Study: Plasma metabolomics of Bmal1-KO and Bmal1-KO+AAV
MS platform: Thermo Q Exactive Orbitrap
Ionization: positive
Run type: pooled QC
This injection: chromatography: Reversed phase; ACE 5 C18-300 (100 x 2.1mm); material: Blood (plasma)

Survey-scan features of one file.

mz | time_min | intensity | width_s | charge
89.507 | 0.06 | 2.8e8 | 1 | -
90.009 | 0.06 | 1.6e7 | 1 | -
89.009 | 0.06 | 1.1e7 | 1 | -
127.961 | 0.06 | 8.6e6 | 1 | -
91.009 | 0.06 | 7.0e5 | 1 | -
92.504 | 0.06 | 5.1e5 | 1 | -
160.964 | 0.06 | 4.2e5 | 1 | -
91.006 | 0.06 | 3.2e5 | 1 | -
110.020 | 0.06 | 7.3e8 | 1 | -
98.512 | 0.06 | 5.6e8 | 1 | -
182.985 | 0.06 | 2.8e8 | 1 | 1
141.958 | 0.06 | 2.8e8 | 1 | 1
113.964 | 0.06 | 1.1e8 | 1 | 1
110.521 | 0.06 | 6.7e7 | 1 | 1
111.020 | 0.06 | 5.8e7 | 1 | -
287.888 | 0.06 | 5.1e7 | 1 | 1
109.023 | 0.06 | 4.6e7 | 1 | -
159.969 | 0.06 | 3.6e7 | 1 | -
97.515 | 0.06 | 3.5e7 | 1 | -
99.014 | 0.06 | 3.3e7 | 1 | -
99.512 | 0.06 | 3.0e7 | 1 | -
109.522 | 0.06 | 2.7e7 | 1 | -
144.982 | 0.06 | 2.5e7 | 1 | -
328.914 | 0.06 | 2.4e7 | 1 | 1
98.014 | 0.06 | 2.2e7 | 1 | -
112.018 | 0.06 | 2.2e7 | 1 | -
77.999 | 0.06 | 1.9e7 | 1 | -
180.989 | 0.06 | 1.9e7 | 1 | -
88.509 | 0.06 | 1.7e7 | 1 | -
139.963 | 0.06 | 1.7e7 | 1 | -
87.004 | 0.06 | 1.5e7 | 1 | -
100.510 | 0.06 | 1.3e7 | 1 | -
140.961 | 0.06 | 1.2e7 | 1 | -
259.893 | 0.06 | 1.1e7 | 1 | 1
146.980 | 0.06 | 1.1e7 | 1 | -
300.919 | 0.06 | 9.8e6 | 1 | 1
148.474 | 0.06 | 8.4e6 | 1 | -
305.898 | 0.06 | 8.0e6 | 1 | -
136.966 | 0.06 | 6.8e6 | 1 | -
285.892 | 0.06 | 6.7e6 | 1 | -
131.974 | 0.06 | 6.6e6 | 1 | -
111.968 | 0.06 | 6.4e6 | 1 | -
186.980 | 0.06 | 6.0e6 | 1 | -
138.995 | 0.06 | 5.9e6 | 1 | -
97.969 | 0.06 | 5.4e6 | 1 | -
286.891 | 0.06 | 4.8e6 | 1 | -
246.861 | 0.06 | 4.7e6 | 1 | -
117.028 | 0.06 | 4.7e6 | 1 | -
112.967 | 0.06 | 4.3e6 | 1 | -
91.505 | 0.06 | 4.3e6 | 1 | -
168.987 | 0.06 | 4.1e6 | 1 | -
152.994 | 0.06 | 3.6e6 | 1 | -
113.017 | 0.06 | 3.6e6 | 1 | -
105.520 | 0.06 | 3.1e6 | 1 | -
140.995 | 0.06 | 3.0e6 | 1 | -
100.932 | 0.06 | 3.0e6 | 1 | -
277.903 | 0.06 | 2.8e6 | 1 | -
103.956 | 0.06 | 2.8e6 | 1 | -
327.918 | 0.06 | 2.8e6 | 1 | -
157.973 | 0.06 | 2.5e6 | 1 | -
145.954 | 0.06 | 2.5e6 | 1 | -
72.937 | 0.06 | 2.4e6 | 1 | -
155.974 | 0.06 | 2.3e6 | 1 | -
200.995 | 0.06 | 2.3e6 | 1 | -
326.919 | 0.06 | 2.3e6 | 1 | -
111.519 | 0.06 | 2.2e6 | 1 | -
114.964 | 0.06 | 2.2e6 | 1 | -
100.014 | 0.06 | 2.0e6 | 1 | -
163.990 | 0.06 | 1.8e6 | 1 | -
96.515 | 0.06 | 1.5e6 | 1 | -
101.509 | 0.06 | 1.5e6 | 1 | -
121.966 | 0.06 | 1.4e6 | 1 | -
96.961 | 0.06 | 1.4e6 | 1 | -
161.968 | 0.06 | 1.3e6 | 1 | -
257.898 | 0.06 | 1.3e6 | 1 | -
298.924 | 0.06 | 1.3e6 | 1 | -
77.501 | 0.06 | 1.3e6 | 1 | -
77.001 | 0.06 | 1.3e6 | 1 | -
142.991 | 0.06 | 1.2e6 | 1 | -
147.476 | 0.06 | 1.0e6 | 1 | -
138.980 | 0.06 | 1.0e6 | 1 | -
147.976 | 0.06 | 1.0e6 | 1 | -
359.165 | 0.06 | 1.0e6 | 1 | -
188.978 | 0.06 | 9.2e5 | 1 | -
86.007 | 0.06 | 8.8e5 | 1 | -
117.959 | 0.06 | 8.1e5 | 1 | -
78.501 | 0.06 | 6.8e5 | 1 | -
78.999 | 0.06 | 6.6e5 | 1 | -
201.990 | 0.06 | 6.1e5 | 1 | -
232.967 | 0.06 | 6.0e5 | 1 | -
117.530 | 0.06 | 5.5e5 | 1 | -
258.896 | 0.06 | 3.7e5 | 1 | -
250.177 | 0.06 | 3.4e5 | 1 | -
114.960 | 0.06 | 3.4e5 | 1 | -
118.028 | 0.06 | 2.8e5 | 1 | -
163.965 | 0.06 | 2.7e5 | 1 | -
70.992 | 0.06 | 2.5e5 | 1 | -
154.990 | 0.06 | 4.9e7 | 1 | 1
181.988 | 0.06 | 1.1e7 | 1 | -
434.228 | 0.06 | 3.8e6 | 1 | 1
131.533 | 0.06 | 3.6e6 | 1 | -
197.000 | 0.06 | 2.2e6 | 1 | -
418.746 | 0.06 | 2.1e6 | 1 | 2
369.350 | 0.06 | 1.8e6 | 1 | 1
118.086 | 0.06 | 1.8e6 | 37 | -
124.087 | 0.06 | 1.6e6 | 1 | -
158.972 | 0.06 | 1.5e6 | 1 | -
132.531 | 0.06 | 1.5e6 | 1 | -
153.993 | 0.06 | 1.5e6 | 1 | -
338.340 | 0.06 | 1.1e6 | 1 | -
137.987 | 0.06 | 9.6e5 | 1 | -
223.988 | 0.06 | 9.5e5 | 1 | -
119.025 | 0.06 | 8.4e5 | 1 | -
196.016 | 0.06 | 7.6e5 | 1 | -
100.011 | 0.06 | 7.5e5 | 1 | -
84.081 | 0.06 | 7.2e5 | 1 | -
228.195 | 0.06 | 7.0e5 | 1 | -
185.982 | 0.06 | 6.7e5 | 1 | -
169.977 | 0.06 | 6.4e5 | 1 | -
113.518 | 0.06 | 6.2e5 | 1 | -
101.071 | 0.06 | 6.1e5 | 1 | -
205.017 | 0.06 | 5.8e5 | 1 | -
128.951 | 0.06 | 5.8e5 | 37 | -
431.754 | 0.06 | 4.7e5 | 1 | -
237.660 | 0.06 | 2.8e5 | 1 | -
331.914 | 0.06 | 2.4e5 | 1 | -
83.061 | 0.07 | 2.5e6 | 1 | -
102.034 | 0.07 | 1.2e6 | 1 | -
143.039 | 0.07 | 7.1e5 | 3 | -
88.076 | 0.07 | 6.5e5 | 1 | -
172.956 | 0.07 | 5.9e5 | 1 | -
195.993 | 0.07 | 5.1e5 | 2 | -
102.092 | 0.07 | 2.9e5 | 1 | -
90.526 | 0.07 | 1.2e6 | 5 | -
130.521 | 0.07 | 4.8e5 | 1 | -
282.910 | 0.07 | 2.7e5 | 1 | 1
130.966 | 0.08 | 2.8e6 | 2 | -
171.992 | 0.08 | 2.8e6 | 2 | 1
199.987 | 0.08 | 8.7e5 | 3 | -
172.977 | 0.08 | 3.5e5 | 7 | -
158.961 | 0.08 | 4.0e6 | 10 | 1
148.977 | 0.08 | 1.2e6 | 26 | 1
176.971 | 0.12 | 6.1e5 | 31 | 1
82.538 | 0.12 | 4.4e5 | 7 | -
101.060 | 0.15 | 3.8e5 | 35 | -
156.042 | 0.19 | 4.5e5 | 29 | 1
116.053 | 0.21 | 3.0e5 | 27 | -
123.044 | 0.23 | 5.3e5 | 29 | 1
161.969 | 0.23 | 4.1e5 | 29 | -
97.008 | 0.58 | 1.7e6 | 3 | -
134.987 | 0.58 | 1.4e6 | 3 | 1
176.013 | 0.58 | 1.2e6 | 3 | 1
152.997 | 0.58 | 9.1e5 | 3 | 1
198.000 | 0.58 | 3.5e5 | 3 | -
130.008 | 0.58 | 8.4e6 | 3 | 1
158.002 | 0.58 | 8.2e6 | 3 | 1
120.024 | 0.58 | 7.4e6 | 3 | 1
148.018 | 0.58 | 2.7e6 | 3 | -
106.992 | 0.58 | 2.6e6 | 3 | 1
125.002 | 0.58 | 1.9e6 | 3 | 1
102.013 | 0.58 | 1.4e6 | 3 | 1
174.984 | 0.58 | 8.5e5 | 3 | -
78.997 | 0.58 | 8.1e5 | 4 | -
143.039 | 0.58 | 6.8e5 | 3 | 1
184.969 | 0.58 | 5.7e5 | 3 | -
222.960 | 0.58 | 3.0e5 | 2 | -
97.971 | 0.61 | 3.5e5 | 1 | 1
136.994 | 0.61 | 8.1e5 | 4 | 1
180.901 | 0.62 | 5.3e5 | 2 | -
119.486 | 0.62 | 4.7e5 | 2 | -
116.983 | 0.62 | 3.5e5 | 2 | -
106.476 | 0.62 | 2.5e5 | 3 | -
88.966 | 0.62 | 2.4e5 | 2 | -
118.984 | 0.62 | 1.1e7 | 2 | 1
122.019 | 0.62 | 9.5e6 | 3 | 1
127.989 | 0.62 | 8.6e6 | 3 | 1
90.526 | 0.62 | 7.7e6 | 2 | -
79.018 | 0.62 | 5.6e6 | 3 | -
125.986 | 0.62 | 5.3e6 | 2 | -
182.902 | 0.62 | 4.7e6 | 2 | 1
132.003 | 0.62 | 4.4e6 | 3 | 1
109.979 | 0.62 | 4.2e6 | 2 | -
128.019 | 0.62 | 3.9e6 | 3 | 1
99.003 | 0.62 | 3.7e6 | 2 | -
107.476 | 0.62 | 2.6e6 | 2 | -
88.024 | 0.62 | 2.5e6 | 4 | -
110.009 | 0.62 | 2.2e6 | 3 | 1
126.998 | 0.62 | 2.0e6 | 3 | -
84.960 | 0.62 | 1.9e6 | 2 | -
145.035 | 0.62 | 1.6e6 | 2 | 1
118.484 | 0.62 | 1.6e6 | 2 | -
143.996 | 0.62 | 1.6e6 | 2 | 1
139.497 | 0.62 | 1.5e6 | 3 | -
127.489 | 0.62 | 1.4e6 | 3 | -
154.907 | 0.62 | 1.1e6 | 3 | -
117.984 | 0.62 | 1.1e6 | 2 | -
126.989 | 0.62 | 1.1e6 | 3 | -
102.970 | 0.62 | 1.0e6 | 2 | -
117.484 | 0.62 | 9.6e5 | 2 | -
104.009 | 0.62 | 9.5e5 | 3 | -
